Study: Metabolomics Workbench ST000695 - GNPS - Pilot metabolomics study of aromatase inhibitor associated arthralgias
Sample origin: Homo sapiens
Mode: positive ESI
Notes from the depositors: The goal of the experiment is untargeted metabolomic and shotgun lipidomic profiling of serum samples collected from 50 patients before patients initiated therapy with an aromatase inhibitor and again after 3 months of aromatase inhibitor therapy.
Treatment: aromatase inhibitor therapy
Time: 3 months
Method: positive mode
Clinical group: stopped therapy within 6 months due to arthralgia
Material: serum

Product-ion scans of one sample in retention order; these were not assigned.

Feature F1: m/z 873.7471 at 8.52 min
strong (>30%): 815.6957
medium (5-30%): 184.0729 873.7452

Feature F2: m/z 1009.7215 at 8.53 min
strong (>30%): 815.6946
medium (5-30%): 184.0737 1009.7219

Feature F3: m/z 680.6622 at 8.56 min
strong (>30%): 680.6625
medium (5-30%): 59.0634 663.4526
weak (<5%): 264.2680 381.3043 383.3131 407.3138 439.2034 495.2644 551.3250 575.5012 604.5999 607.3849 622.6081

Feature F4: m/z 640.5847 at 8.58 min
strong (>30%): 605.5469
medium (5-30%): 339.2886 341.3045 640.5844
weak (<5%): 623.5567

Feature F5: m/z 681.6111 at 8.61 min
strong (>30%): 59.0633 664.4547 681.6053
medium (5-30%): 383.3167 384.3234 407.3087 408.3198 427.0039 450.9839 496.2701 552.3324 576.4852 576.5145 604.6091 605.6025 608.3890 618.6093 621.0400
weak (<5%): 439.2183 440.2071 522.4482 607.3728 607.4007 618.6327 636.6168 662.3226 664.5397 670.5974

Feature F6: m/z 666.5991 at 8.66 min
strong (>30%): 631.5624
medium (5-30%): 337.2692 339.2893 367.3189 369.3404 630.6086 648.6232 649.3021
weak (<5%): 59.0629 264.2673 311.2934 341.3064 649.5706

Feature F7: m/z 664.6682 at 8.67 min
strong (>30%): 664.6722
medium (5-30%): 59.0630 279.2863 629.5400 646.6487 647.5431 647.6526
weak (<5%): 266.2817 278.2824 280.2907 296.2988 377.2687 496.2883 552.3090 552.3348 606.6049 608.4129 629.6118 646.5594 646.6049 647.4067

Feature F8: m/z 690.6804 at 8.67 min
strong (>30%): 690.6852
medium (5-30%): 59.0624
weak (<5%): 59.0769 393.3340 672.6354

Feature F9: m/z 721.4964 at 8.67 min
strong (>30%): 721.5071
medium (5-30%): 59.0637 580.5421 690.6291

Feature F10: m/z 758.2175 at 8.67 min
strong (>30%): 758.2179
medium (5-30%): 184.0709 281.0527 341.0227 415.0360 429.0870 503.1007
weak (<5%): 147.0648 149.0454 221.0869 225.0432 282.2683 299.0590 299.0744 326.9662 355.0603 355.0771 359.0430

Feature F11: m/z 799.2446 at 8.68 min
strong (>30%): 411.0453 799.2469
medium (5-30%): 59.0632 184.0763 217.0177 605.0717 760.6403
weak (<5%): 587.0538 605.0930 758.5837 760.5897 781.0892 781.5555 782.5520 782.5798

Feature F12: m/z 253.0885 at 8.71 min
strong (>30%): 59.0633 116.9687 195.0363
medium (5-30%): 253.0898
weak (<5%): 114.9543 134.9780 152.9875

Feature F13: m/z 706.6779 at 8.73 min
strong (>30%): 706.6790
medium (5-30%): 59.0639 385.3465
weak (<5%): 161.1343 184.0768 264.2694 333.2807 367.3365 409.3297 411.3574 433.3374 547.4698 630.6096 647.5833 648.6360 671.5635 689.5753 689.6083

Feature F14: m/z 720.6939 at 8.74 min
strong (>30%): 720.6928
medium (5-30%): 59.0636 579.5311
weak (<5%): 184.0686 184.0829 644.6315

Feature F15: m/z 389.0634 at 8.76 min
strong (>30%): 195.0359
medium (5-30%): 116.9685 371.0546 389.0664
weak (<5%): 134.9780 152.9901

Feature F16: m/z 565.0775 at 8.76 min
strong (>30%): 371.0535
medium (5-30%): 195.0358 329.0039 565.0778
weak (<5%): 116.9680 268.9508 310.9955 353.0428

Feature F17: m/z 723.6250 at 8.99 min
strong (>30%): 706.5018 723.6189
medium (5-30%): 59.0630 217.0163 411.0460 580.3531 632.6177 650.6434 663.4547 678.7203 721.1670
weak (<5%): 74.0975 264.2747 369.3515 580.3680 721.3413

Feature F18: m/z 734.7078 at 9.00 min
strong (>30%): 437.3644 573.4806 734.7097
medium (5-30%): 59.0633 184.0727 356.9855 435.3490 463.3753 489.3888 519.4443 547.4677 601.5121 627.2614 658.6577 717.6079
weak (<5%): 263.2354 439.3786 463.3967 491.4038 517.4086 517.4260 545.4432 545.4680 551.5030 635.6294 645.6400 676.6479 699.5906

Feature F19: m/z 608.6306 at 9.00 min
strong (>30%): 608.6324
medium (5-30%): 268.2986 340.3551 590.6173
weak (<5%): 239.1597 286.3100 591.3510 591.3956 591.5930

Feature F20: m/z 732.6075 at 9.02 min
strong (>30%): 184.0749 459.3446 549.4883
medium (5-30%): 187.1409 195.0259 287.2288 461.3562 672.6167 674.6303
weak (<5%): 135.1130 487.3773 673.6310

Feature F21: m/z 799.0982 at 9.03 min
strong (>30%): 217.0177 411.0461 605.0750
medium (5-30%): 184.0713 799.0881
weak (<5%): 393.0370 587.0412 587.0682 605.1141 651.6351 780.7076 781.0403

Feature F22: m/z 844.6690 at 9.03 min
strong (>30%): 195.0359 844.6714
medium (5-30%): 184.0734 786.5950
weak (<5%): 116.9679 185.0759 632.6347

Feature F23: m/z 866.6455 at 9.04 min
strong (>30%): 672.6241 866.6470
medium (5-30%): 184.0730 217.0174 808.5858

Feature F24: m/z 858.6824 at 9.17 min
strong (>30%): 195.0362 858.6946
weak (<5%): 116.9690 184.0736 237.0825 646.6483 675.5329 763.5043 775.5372 793.5486 841.6873 855.9580

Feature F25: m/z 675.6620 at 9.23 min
strong (>30%): 360.3521 640.6268
medium (5-30%): 675.6622
weak (<5%): 658.6371

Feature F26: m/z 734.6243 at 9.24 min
strong (>30%): 575.5126 734.6348
medium (5-30%): 184.0732 313.2899 369.3525 435.3363 437.3608 461.3644 463.3709 495.4308 549.4747 551.5196 575.4899 577.5289 627.2560 641.6340 699.6306 716.6394
weak (<5%): 95.0854 121.1030 337.2656 369.3763 389.0552 467.4127 489.3920 521.4440 551.4882

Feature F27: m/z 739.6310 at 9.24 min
strong (>30%): 739.6401
medium (5-30%): 59.0629
weak (<5%): 681.6243

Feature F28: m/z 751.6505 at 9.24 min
strong (>30%): 710.3810 751.6499
medium (5-30%): 59.0628
weak (<5%): 365.1556 652.6570

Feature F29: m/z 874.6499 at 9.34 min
strong (>30%): 217.0181 680.6152 874.6472

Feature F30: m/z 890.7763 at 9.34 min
strong (>30%): 855.7338 890.7705
medium (5-30%): 573.4860 575.4930 577.5143 591.4879 592.4969 593.5034 599.4993 601.5167 837.7277
weak (<5%): 232.9936 243.2093 261.2187 576.5095 589.4929 590.4826 602.5121 603.5084 603.5382 615.4919 616.4993 617.4985 619.5226 696.5992 873.7257 873.7592

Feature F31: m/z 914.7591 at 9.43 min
strong (>30%): 914.7717
medium (5-30%): 601.5170 615.4984 617.5097 879.7457 897.7498
weak (<5%): 195.0351 279.2310 387.2932 569.4645 575.5107 577.5214 591.5043 593.4297 593.5047 595.4601 597.4885 599.4965 599.5262 603.5300 623.4989 641.5181 752.7690 829.5471 832.5964 854.5305 856.7156 897.6876

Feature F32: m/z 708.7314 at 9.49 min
strong (>30%): 369.3503 667.2388 708.7250
medium (5-30%): 59.0633 195.0377 295.2224 495.2702 551.3137 607.3951 663.4351 673.4183 673.5837 673.6168 691.5808 691.6399
weak (<5%): 255.2156 259.2526 313.2719 367.3440 370.3536 607.3687 663.4814 663.5614 671.4446 673.6553 690.6791 690.7089

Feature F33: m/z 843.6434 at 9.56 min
strong (>30%): 843.6442
medium (5-30%): 826.7712
weak (<5%): 59.0634 184.0728 522.5295 523.4728 524.4638 524.4854 540.5309 598.4943 599.5104 785.2846 785.5704 785.6085 785.6353 808.7405 808.7715 826.6782 826.7155 840.9443

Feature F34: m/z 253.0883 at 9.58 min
strong (>30%): 59.0634 116.9687 195.0364
medium (5-30%): 134.9791 253.0904
weak (<5%): 88.9382 152.9892

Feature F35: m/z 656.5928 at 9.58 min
strong (>30%): 369.3515
medium (5-30%): 591.3668 639.5620 656.5975
weak (<5%): 135.1194 149.1343 175.1465 271.2281 309.0521 439.3729 621.4399 639.4409

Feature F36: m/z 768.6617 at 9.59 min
strong (>30%): 184.0717 494.4425 751.6313
medium (5-30%): 59.0619 149.1319 151.0777 177.1598 191.1033 257.2295 369.3756 477.4410 495.4221 496.4357 521.4460 523.4656 523.4980 525.4631 549.4751 579.4933 579.5341 601.4960 605.5369 620.1986 627.5272 750.7202 750.7485 751.6585 751.7194

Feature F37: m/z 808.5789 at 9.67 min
strong (>30%): 577.5171 808.5814
medium (5-30%): 184.0728 749.5037
weak (<5%): 491.4213 493.4238 495.4333 521.4584 523.4780 535.4451 549.4851 551.4962 578.5295 601.5071 603.5154 605.5185 623.5287 625.5055 625.5241 791.6669 791.7684

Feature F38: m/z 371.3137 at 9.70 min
strong (>30%): 116.9676 195.0359 329.0015
medium (5-30%): 59.0632 134.9768 184.8538 268.9616 310.9710 310.9881 353.0485 371.3172
weak (<5%): 111.0460 147.0638 268.9372 293.0029 354.3889

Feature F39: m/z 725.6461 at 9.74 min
strong (>30%): 725.6551
medium (5-30%): 59.0636 195.0367 666.4708 666.4908 690.6324
weak (<5%): 643.5464 690.6918

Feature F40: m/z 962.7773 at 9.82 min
strong (>30%): 651.5346 962.7776
medium (5-30%): 573.4862 601.5169 625.5212 653.5408 945.7391
weak (<5%): 184.0730 369.2844 571.4723 621.4797 623.5012 627.4990 627.5330 647.4905 649.5078 649.5259 650.5257 663.4935 847.6774 927.7505 927.7675 927.7974 945.6301 945.7029 945.8437

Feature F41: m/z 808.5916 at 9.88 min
strong (>30%): 59.0627 184.0734 493.4266 495.4368 519.4388 521.4577 547.4682 575.5087 625.5042
medium (5-30%): 60.0646 547.4947 548.4700 549.4798 579.5133 603.5340 607.5541 749.5101 749.5372

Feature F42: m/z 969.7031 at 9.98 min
strong (>30%): 623.5016 624.5038
medium (5-30%): 195.0363 647.4978 648.5062 650.5203 695.5027 696.5024 952.7458 969.6990
weak (<5%): 311.2358 313.2728 599.4971 622.4882

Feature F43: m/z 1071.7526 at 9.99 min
strong (>30%): 195.0362 1071.7480
medium (5-30%): 877.6993
weak (<5%): 116.9682 624.4967 844.7341 950.7419

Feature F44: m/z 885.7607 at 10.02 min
strong (>30%): 885.7584
medium (5-30%): 59.0637
weak (<5%): 868.7173 882.8311

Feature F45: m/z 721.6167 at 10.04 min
strong (>30%): 721.6271
medium (5-30%): 59.0635
weak (<5%): 83.0877 184.0788 369.3494 540.4476 580.5393 703.4897 704.5925

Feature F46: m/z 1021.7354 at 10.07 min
strong (>30%): 195.0367 1021.7343
medium (5-30%): 649.5016
weak (<5%): 116.9678 675.5284 676.5528

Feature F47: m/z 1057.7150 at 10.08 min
strong (>30%): 195.0363 1057.7083
medium (5-30%): 845.7631 863.7100 899.7089 975.7809 999.7365
weak (<5%): 116.9666 149.0426 871.7432 975.7347

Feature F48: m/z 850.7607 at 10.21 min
strong (>30%): 850.7638
medium (5-30%): 550.4844 551.4915 552.4937 553.4975 575.4904 576.4947 577.5038 578.5111 579.5117
weak (<5%): 548.4718 549.4763 574.4858 602.5195 603.5215 604.5255 605.5307 815.6780 833.7328

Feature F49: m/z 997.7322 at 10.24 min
strong (>30%): 195.0359 651.5372 652.5346
medium (5-30%): 341.3031 575.4959 601.5048 649.5090 650.5080 650.5229 695.4966 696.4872 877.7098 937.7164 980.6665 980.7616 980.8051
weak (<5%): 116.9694 143.1167 311.2395 697.5151 724.5104

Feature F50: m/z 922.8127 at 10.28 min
strong (>30%): 575.5019 577.5177 601.5175 603.5334 623.5020 625.5173 649.5173 905.7566
medium (5-30%): 287.2371 313.2608 337.2739 339.2896 599.5013 621.4866 627.5303 919.8179
weak (<5%): 201.1634 203.1794 265.2532 267.2115 269.2267 285.2212 311.2368 549.4797 651.5302 887.7445

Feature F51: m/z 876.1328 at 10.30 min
strong (>30%): 575.4956 576.5034 577.5080 578.5130 600.5038 601.5084 602.5123 858.7502
medium (5-30%): 574.4885 579.5231 580.5264 599.5013 603.5222 604.5277 840.7430
weak (<5%): 262.2245 263.2355 264.2391 314.2757 573.4861 872.9645
